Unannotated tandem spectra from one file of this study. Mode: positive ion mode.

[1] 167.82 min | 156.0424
[44.050:655]; [51.941:1000]; [52.941:948]; [85.062:179]; [96.939:923]; [98.109:594]; [123.889:742]; [156.042:672]

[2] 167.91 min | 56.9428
[42.034:47]; [56.942:1000]

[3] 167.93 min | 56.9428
[42.035:53]; [56.942:1000]

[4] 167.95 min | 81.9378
[40.988:593]; [41.027:695]; [54.035:624]; [55.017:386]; [55.037:1000]; [55.068:25]; [55.934:384]

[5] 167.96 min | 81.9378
[40.988:610]; [50.987:28]; [54.035:608]; [55.934:1000]; [55.956:19]; [79.943:331]

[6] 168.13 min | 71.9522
[42.034:1000]; [42.064:11]; [44.050:268]; [53.039:104]; [53.104:17]; [55.055:98]; [55.935:299]; [55.956:198]; [56.050:656]; [57.058:645]; [57.179:43]; [71.952:794]

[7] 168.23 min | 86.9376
[42.033:163]; [42.968:146]; [44.050:1000]; [46.001:32]; [53.939:231]; [55.934:103]; [56.942:167]; [58.940:319]; [69.933:644]; [70.942:396]

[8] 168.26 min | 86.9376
[40.970:52]; [43.017:177]; [44.050:184]; [53.941:154]; [55.935:191]; [56.943:62]; [69.934:1000]; [70.941:58]

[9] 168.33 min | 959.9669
[909.457:83]; [953.209:266]; [959.961:1000]

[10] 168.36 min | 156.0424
[42.917:97]; [52.939:306]; [55.055:458]; [56.943:167]; [68.935:1000]; [69.933:665]; [72.936:766]; [84.080:189]; [84.934:76]; [86.945:513]; [114.088:262]; [129.068:579]; [143.148:188]; [156.040:67]

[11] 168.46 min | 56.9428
[42.034:151]; [56.942:1000]

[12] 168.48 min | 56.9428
[55.934:1000]; [56.052:22]; [56.942:308]; [56.965:116]

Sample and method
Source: Homo sapiens
MS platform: 6545 Q-TOF LC/MS
Dose: 50 uL injection
Study: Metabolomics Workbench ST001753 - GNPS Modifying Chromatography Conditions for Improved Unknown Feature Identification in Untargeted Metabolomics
